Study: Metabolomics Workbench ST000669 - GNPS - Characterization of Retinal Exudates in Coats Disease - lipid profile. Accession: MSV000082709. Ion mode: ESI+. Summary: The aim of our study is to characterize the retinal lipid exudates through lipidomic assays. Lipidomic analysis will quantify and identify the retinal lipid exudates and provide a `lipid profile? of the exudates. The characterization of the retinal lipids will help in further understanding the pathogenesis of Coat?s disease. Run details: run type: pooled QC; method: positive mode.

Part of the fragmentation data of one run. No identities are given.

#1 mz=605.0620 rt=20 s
{177.0330, 359} {179.0311, 298} {232.0336, 75} {283.0311, 209} {285.0316, 495}
{287.0268, 170} {336.0343, 342} {337.0363, 142} {338.0326, 999} {339.0313, 245}
{340.0278, 394} {389.0377, 130} {391.0325, 465} {392.0295, 187} {393.0309, 286}
{442.0344, 99} {444.0326, 553} {445.0322, 416} {446.0298, 592} {470.5380, 91}
{471.5358, 228} {472.5295, 216} {497.0356, 210} {498.0352, 116} {499.0315, 338}
{525.5336, 91} {551.0355, 75} {552.0342, 187}

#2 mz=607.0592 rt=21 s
{177.0423, 269} {179.0402, 366} {181.0385, 126} {283.0506, 155} {285.0465, 410}
{287.0432, 348} {336.0522, 175} {338.0506, 811} {339.0501, 384} {340.0480, 999}
{342.0458, 220} {391.0547, 271} {392.0535, 188} {393.0516, 579} {394.0512, 147}
{395.0479, 206} {444.0562, 233} {445.0562, 212} {446.0539, 882} {447.0524, 417}
{448.0518, 400} {472.5557, 264} {473.5549, 319} {499.0578, 354} {500.0566, 157}
{501.0536, 329} {553.0610, 151} {554.0564, 221}

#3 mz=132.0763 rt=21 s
{69.0425, 30} {69.0669, 86} {86.0719, 41} {86.0936, 627} {87.0519, 60}
{90.0518, 999} {114.0603, 60}

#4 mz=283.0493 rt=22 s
{71.0375, 399} {82.9420, 44} {88.0643, 423} {105.0861, 49} {114.9594, 500}
{141.0690, 115} {162.9422, 92} {171.0216, 189} {177.0420, 999} {222.9093, 72}
{225.0225, 108} {227.0894, 109}

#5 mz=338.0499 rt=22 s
{71.0380, 216} {88.0646, 170} {89.0586, 31} {90.0614, 67} {160.0312, 59}
{162.0508, 85} {177.0428, 999} {179.0386, 983} {196.0615, 65} {220.0638, 40}
{221.0173, 137} {232.0390, 132} {266.1068, 44} {280.0948, 275} {283.0479, 73}
{285.0495, 292} {302.0287, 35} {338.0461, 163}

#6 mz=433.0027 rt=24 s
{104.9921, 245} {112.8956, 463} {136.9402, 261} {138.9380, 121} {186.9952, 672}
{234.9170, 160} {236.9153, 185} {252.8564, 41} {268.8300, 250} {268.9977, 999}
{276.8998, 167} {292.8753, 311} {332.8974, 59} {334.8910, 224} {350.9974, 37}
{351.0667, 41} {433.0043, 385}

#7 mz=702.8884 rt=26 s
{112.8951, 158} {136.9389, 222} {218.9426, 184} {234.9160, 164} {260.9270, 102}
{276.9004, 489} {284.9717, 146} {292.8753, 519} {294.8729, 101} {300.9445, 285}
{310.8459, 128} {316.9192, 246} {332.8933, 118} {424.9333, 85} {440.9079, 362}
{456.8792, 220} {464.9488, 148} {480.9265, 92} {506.7978, 132} {522.9084, 395}
{538.8846, 571} {546.9537, 134} {562.9243, 104} {604.7749, 150} {604.9124, 163}
{620.8881, 162} {643.1896, 85} {702.8880, 999}

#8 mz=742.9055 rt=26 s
{136.9391, 197} {202.9670, 36} {218.9425, 289} {234.9161, 109} {284.9721, 130}
{292.8764, 61} {300.9462, 643} {316.9199, 456} {332.8944, 30} {382.9487, 142}
{398.9226, 228} {414.8964, 41} {448.9756, 30} {464.7834, 24} {464.9526, 392}
{480.9246, 538} {496.9009, 84} {546.7861, 46} {546.9550, 147} {562.7645, 31}
{562.9273, 742} {578.9020, 444} {644.7621, 23} {644.9290, 266} {660.9062, 80}
{742.9064, 999}

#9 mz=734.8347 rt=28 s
{112.8950, 115} {136.9403, 190} {218.9435, 224} {234.9157, 154} {276.8991, 208}
{292.8766, 637} {300.9444, 214} {308.8511, 90} {316.9205, 516} {332.8981, 161}
{334.8870, 97} {398.9273, 120} {414.8934, 92} {456.8786, 293} {464.9592, 84}
{472.8557, 334} {480.9277, 177} {496.8999, 123} {538.8814, 224} {554.8616, 565}
{562.9204, 134} {570.8355, 238} {578.8992, 181} {594.8730, 188} {612.8574, 81}
{636.8466, 147} {636.8713, 132} {734.8383, 999}

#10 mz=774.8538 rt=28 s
{136.9398, 164} {218.9420, 259} {234.9162, 270} {300.9470, 281} {316.9203, 840}
{332.8945, 263} {382.9509, 27} {398.9235, 253} {414.8966, 250} {480.9236, 364}
{496.8996, 706} {512.8719, 146} {578.9009, 580} {594.8762, 773} {610.8548, 120}
{676.8774, 448} {692.8538, 37} {774.8524, 999}

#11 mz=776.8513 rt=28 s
{136.9389, 90} {218.9416, 132} {220.9401, 87} {234.9164, 129} {236.9140, 97}
{300.9474, 165} {302.9435, 79} {316.9199, 392} {318.9171, 345} {332.8931, 106}
{334.8918, 104} {398.9216, 115} {400.9208, 92} {414.8935, 78} {416.8969, 124}
{480.9272, 119} {482.9220, 104} {496.9026, 194} {498.8982, 391} {514.8732, 116}
{578.9011, 152} {580.9011, 298} {594.8806, 99} {596.8754, 549} {612.8459, 102}
{676.8763, 64} {678.8738, 260} {776.8511, 999}

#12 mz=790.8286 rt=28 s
{136.9397, 133} {218.9424, 168} {234.9164, 403} {300.9451, 79} {316.9201, 800}
{332.8936, 482} {398.9217, 157} {414.8976, 473} {430.8750, 30} {496.8961, 613}
{512.8730, 661} {528.8417, 45} {594.8730, 818} {610.8467, 764} {626.8274, 58}
{692.8513, 359} {790.8282, 999}

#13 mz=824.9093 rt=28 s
{136.9395, 119} {218.9434, 157} {234.9155, 175} {284.9721, 112} {300.9471, 387}
{316.9189, 262} {332.8918, 168} {334.8929, 110} {382.9490, 108} {398.9223, 91}
{414.8910, 52} {448.9772, 89} {464.9536, 279} {480.9248, 278} {496.8976, 112}
{530.8456, 135} {546.9506, 203} {562.9311, 320} {578.8974, 60} {626.8261, 65}
{628.7968, 76} {628.8213, 111} {644.9323, 331} {660.9044, 175} {726.9217, 176}
{742.9080, 62} {764.8207, 55} {824.9111, 999}

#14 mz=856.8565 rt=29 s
{136.9384, 62} {218.9425, 106} {234.9174, 77} {300.9449, 189} {316.9190, 447}
{332.8957, 102} {382.9495, 43} {398.9240, 171} {414.8964, 84} {464.9516, 62}
{480.9245, 325} {496.8986, 327} {512.8763, 52} {562.9290, 157} {578.9028, 527}
{594.8734, 151} {660.9050, 176} {676.8815, 290} {692.8515, 32} {758.8826, 360}
{758.9786, 16} {774.8593, 19} {856.8569, 999}

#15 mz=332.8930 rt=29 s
{136.9404, 999} {234.9175, 642} {332.8946, 165}

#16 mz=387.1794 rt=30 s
{105.0702, 826} {119.0503, 30} {121.0640, 106} {136.9412, 31} {267.1233, 50}
{289.0694, 30} {304.9112, 30} {387.1812, 999}

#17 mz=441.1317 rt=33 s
{112.8915, 30} {119.0860, 25} {136.9381, 22} {178.8686, 9} {178.8770, 11}
{218.9434, 16} {260.9508, 22} {261.0555, 22} {261.1046, 16} {276.8999, 23}
{276.9072, 11} {276.9184, 23} {277.0808, 167} {283.0438, 23} {298.9540, 8}
{321.0731, 12} {338.8793, 13} {343.0112, 8} {343.1272, 63} {343.1770, 36}
{359.0022, 21} {359.0396, 9} {359.2001, 17} {380.9481, 18} {381.0702, 17}
{406.3311, 9} {441.1324, 999}

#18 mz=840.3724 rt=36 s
{425.1353, 280} {426.1392, 268} {453.1662, 636} {454.1699, 999}

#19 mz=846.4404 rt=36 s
{119.0853, 147} {135.0801, 49} {281.1379, 102} {415.2092, 999} {432.2355, 413}
{846.4365, 156}

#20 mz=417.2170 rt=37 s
{119.0853, 879} {120.0885, 580} {121.0921, 142} {135.0795, 60} {136.0830, 38}
{417.2157, 999}

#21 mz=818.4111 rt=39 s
{119.0852, 124} {135.0798, 33} {281.1380, 59} {387.1793, 259} {404.2049, 137}
{415.2110, 999} {432.2364, 518} {818.4058, 253}

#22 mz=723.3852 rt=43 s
{337.1021, 44} {437.1905, 200} {438.1967, 118} {453.1657, 999} {723.3861, 87}

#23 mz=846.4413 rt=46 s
{119.0856, 119} {135.0803, 34} {281.1383, 78} {415.2100, 999} {432.2368, 334}
{846.4402, 115}

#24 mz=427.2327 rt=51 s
{59.0624, 381} {59.0836, 14} {284.1798, 15} {344.9850, 17} {391.3213, 20}
{410.2151, 12} {410.3077, 15} {410.3281, 27} {427.2335, 999}

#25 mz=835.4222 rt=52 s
{421.2180, 999} {437.1927, 428} {835.4098, 487}

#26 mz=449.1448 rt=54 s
{147.1164, 42} {163.0147, 32} {260.9910, 139} {337.0255, 397} {393.0869, 855}
{413.3264, 27} {449.1494, 999}

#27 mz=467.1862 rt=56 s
{71.0614, 14} {97.1031, 14} {125.1070, 12} {151.1182, 12} {210.1880, 38}
{305.2415, 12} {309.2108, 16} {337.0231, 23} {338.0256, 24} {389.3404, 42}
{391.2789, 14} {393.0946, 32} {394.0919, 61} {403.3574, 66} {406.2201, 14}
{407.1262, 19} {407.1786, 24} {408.1717, 14} {413.3194, 16} {413.3325, 40}
{413.3517, 21} {414.3567, 24} {431.3510, 153} {449.3615, 134} {450.1504, 187}
{450.3184, 17} {450.3647, 45} {467.1818, 999}

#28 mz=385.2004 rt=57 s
{119.0812, 59} {133.0647, 999} {235.1361, 37} {251.1292, 481} {324.9859, 43}
{325.1642, 81} {325.1747, 92} {367.1739, 156} {385.1986, 35}

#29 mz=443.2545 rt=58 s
{59.0623, 365} {119.0863, 64} {147.1156, 39} {272.0606, 13} {339.0009, 42}
{339.0150, 71} {382.2048, 80} {383.2077, 20} {389.3415, 200} {425.3658, 21}
{426.2191, 21} {443.2558, 999}

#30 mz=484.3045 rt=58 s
{88.0783, 25} {88.1127, 584} {133.0838, 26} {135.1185, 19} {137.1285, 21}
{165.1285, 19} {215.1851, 20} {231.1732, 21} {245.2296, 33} {265.2118, 28}
{273.2488, 25} {279.2269, 43} {285.2570, 18} {291.2248, 20} {317.2462, 24}
{331.2636, 21} {371.3268, 28} {385.3502, 26} {389.3241, 19} {389.3444, 35}
{395.3349, 89} {403.3555, 438} {413.3397, 289} {421.3713, 34} {431.3501, 587}
{449.3621, 404} {467.3715, 515} {484.3034, 999}

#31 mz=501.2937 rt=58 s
{59.0625, 219} {102.1226, 10} {102.1317, 19} {119.0810, 34} {133.0623, 22}
{158.1019, 18} {177.1200, 25} {260.9592, 23} {268.2026, 23} {297.1363, 33}
{375.2934, 9} {399.9738, 10} {415.2130, 73} {419.1652, 39} {441.1247, 75}
{445.1604, 20} {448.3598, 10} {466.3526, 51} {466.3617, 21} {483.2800, 63}
{501.2925, 999}

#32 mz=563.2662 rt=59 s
{59.0629, 153} {195.1028, 28} {256.9682, 42} {466.3708, 57} {503.2021, 45}
{503.3130, 45} {563.2663, 999}

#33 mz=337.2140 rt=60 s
{59.0604, 14} {59.0684, 8} {105.0729, 10} {119.0878, 13} {123.0789, 5}
{133.0634, 104} {137.1276, 6} {144.0916, 9} {146.0721, 9} {151.0538, 9}
{159.1144, 24} {180.9833, 18} {187.1186, 36} {201.0389, 7} {203.1074, 7}
{214.9530, 25} {216.9398, 61} {256.9662, 32} {258.9632, 32} {263.1476, 8}
{277.1742, 8} {279.0862, 20} {279.0967, 15} {302.2208, 21} {319.2585, 52}
{337.2141, 999}

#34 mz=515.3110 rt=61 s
{59.0622, 169} {100.1116, 5} {119.0859, 7} {261.1122, 9} {437.2426, 7}
{461.3875, 6} {497.2967, 12} {498.2362, 8} {513.6756, 7} {515.3104, 999}

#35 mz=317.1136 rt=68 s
{85.1018, 50} {93.0733, 35} {95.0863, 36} {98.9767, 146} {121.1076, 40}
{124.1225, 30} {154.9307, 34} {176.1518, 97} {193.1678, 38} {196.9518, 101}
{208.1810, 99} {236.2432, 70} {246.2276, 71} {256.9620, 925} {257.9645, 59}
{258.2684, 59} {264.2397, 178} {274.9847, 45} {281.2419, 107} {282.2513, 950}
{300.2612, 378} {317.1141, 999}

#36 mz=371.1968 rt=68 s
{59.0623, 999} {59.0729, 126} {85.0315, 32} {88.1115, 44} {119.0830, 89}
{128.0627, 40} {129.0573, 66} {185.1389, 119} {268.2683, 38} {315.1412, 103}
{315.1500, 62} {371.2003, 398}

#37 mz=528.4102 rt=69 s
{88.1145, 35} {89.0587, 28} {123.1202, 30} {133.0877, 77} {177.1088, 53}
{230.2511, 26} {231.1755, 41} {273.2486, 56} {279.2267, 63} {309.2238, 24}
{315.2389, 60} {317.2719, 30} {333.2455, 31} {339.2837, 50} {343.2646, 25}
{345.2770, 44} {349.3082, 29} {351.2572, 89} {361.2734, 32} {371.2285, 150}
{379.2798, 50} {387.2729, 26} {451.3824, 29} {457.3665, 87} {475.3820, 225}
{493.3890, 253} {511.3928, 444} {528.4088, 999}

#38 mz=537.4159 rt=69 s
{205.1579, 97} {223.1647, 88} {224.1732, 122} {279.2339, 99} {280.1275, 123}
{280.2310, 94} {372.9443, 234} {389.3195, 133} {392.2854, 100} {393.0852, 84}
{394.0815, 84} {394.0938, 84} {400.1833, 101} {406.3047, 193} {416.9516, 121}
{449.1491, 149} {450.1615, 311} {466.3797, 91} {477.3065, 117} {484.3896, 248}
{501.3716, 114} {501.3974, 426} {502.3645, 180} {502.3981, 827} {519.3981, 738}
{520.2429, 819} {520.4079, 553} {537.4113, 999}

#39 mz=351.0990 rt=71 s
{133.0599, 49} {193.0639, 79} {259.0726, 23} {277.0770, 47} {277.0946, 71}
{291.1641, 49} {319.2226, 127} {351.0977, 999}

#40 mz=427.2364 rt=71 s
{59.0623, 282} {59.0851, 32} {119.0851, 46} {355.8769, 53} {427.2311, 999}

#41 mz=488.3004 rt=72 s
{74.1000, 55} {89.0651, 57} {119.0850, 416} {129.0584, 46} {133.0640, 39}
{133.0835, 104} {135.0792, 203} {147.0591, 37} {165.0909, 65} {177.1121, 63}
{231.0995, 41} {233.1911, 66} {249.1112, 85} {277.1052, 56} {277.2173, 107}
{281.1363, 68} {315.1807, 48} {321.2482, 48} {337.1647, 62} {359.2074, 389}
{368.1971, 52} {415.2077, 883} {417.3778, 127} {435.3659, 221} {453.3820, 57}
{471.2762, 275} {471.3309, 999} {488.2962, 306}

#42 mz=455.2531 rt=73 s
{59.0620, 936} {119.0829, 69} {377.3417, 56} {414.2498, 102} {438.3479, 45}
{455.2553, 999}

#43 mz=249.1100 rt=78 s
{69.0362, 97} {77.0436, 36} {105.0711, 293} {133.0637, 999} {151.0699, 34}
{219.1229, 61} {249.1086, 387}

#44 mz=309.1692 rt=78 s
{112.9945, 56} {128.0618, 118} {133.0641, 999} {137.0604, 92} {159.1122, 66}
{162.9474, 100} {175.1129, 35} {179.1022, 105} {184.0630, 71} {187.1114, 286}
{192.9558, 36} {193.1293, 73} {221.1211, 311} {231.1034, 917} {240.0986, 142}
{249.1118, 848} {249.1873, 598} {277.1866, 44} {281.2133, 88} {291.1644, 89}
{292.2557, 179}

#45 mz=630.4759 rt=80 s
{85.1004, 7} {89.0601, 22} {133.0871, 93} {177.1122, 33} {184.0722, 38}
{221.1430, 30} {243.2093, 28} {279.2296, 50} {281.2480, 24} {438.1881, 16}
{459.2564, 16} {459.2854, 149} {467.1875, 22} {518.7459, 67} {557.1672, 24}
{560.3031, 12} {570.2354, 61} {570.2983, 57} {570.7849, 12} {572.3457, 34}
{600.2880, 6} {613.4430, 92} {630.4769, 999}

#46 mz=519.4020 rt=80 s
{104.1107, 234} {163.1134, 76} {184.0722, 624} {185.0775, 135} {256.9680, 64}
{323.2743, 178} {398.9918, 40} {403.3522, 458} {415.2846, 162} {442.2347, 167}
{451.1535, 211} {457.1931, 170} {483.3963, 174} {484.3137, 131} {501.3260, 133}
{501.3947, 999} {502.2618, 355} {502.3344, 267} {519.3954, 668}

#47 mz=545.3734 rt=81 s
{86.0976, 33} {104.1074, 179} {105.1105, 41} {125.0005, 57} {184.0736, 999}
{185.0758, 254} {527.3324, 404}

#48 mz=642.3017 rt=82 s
{104.1071, 39} {282.0448, 14} {296.0597, 16} {343.1961, 101} {463.1897, 22}
{467.1663, 19} {477.1754, 14} {479.1915, 29} {523.2112, 46} {526.2336, 14}
{526.2632, 88} {580.2722, 8} {582.2864, 229} {642.3065, 999}

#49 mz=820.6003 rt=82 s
{89.0600, 14} {133.0844, 20} {177.1131, 20} {309.1927, 9} {483.2421, 24}
{520.3275, 12} {542.3217, 291} {635.3811, 135} {716.2526, 13} {803.5811, 13}
{820.5986, 999}

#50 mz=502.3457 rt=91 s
{62.0625, 7} {88.1129, 17} {119.0843, 9} {121.0646, 13} {131.0084, 7}
{133.0850, 22} {163.1151, 7} {165.0925, 22} {177.1131, 15} {189.1641, 9}
{209.1199, 8} {247.2055, 17} {269.2283, 8} {287.2357, 17} {291.2336, 28}
{313.2733, 103} {319.2836, 44} {330.2795, 22} {335.2564, 8} {359.2080, 64}
{361.2730, 115} {443.2747, 194} {484.2802, 68} {485.2917, 18} {485.3499, 173}
{500.6826, 10} {502.3504, 999}

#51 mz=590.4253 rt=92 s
{89.0613, 19} {119.0869, 13} {121.0644, 9} {133.0845, 32} {165.0921, 12}
{167.1060, 9} {177.1104, 40} {209.1184, 14} {247.2065, 20} {277.2178, 12}
{279.1598, 14} {279.2324, 13} {291.2345, 55} {309.1945, 13} {335.2584, 19}
{447.2574, 27} {487.2247, 16} {510.4264, 12} {530.3222, 12} {531.2484, 162}
{538.2856, 10} {555.4387, 31} {559.2994, 10} {572.4363, 13} {573.2562, 10}
{573.3948, 196} {573.4248, 13} {590.4275, 999}
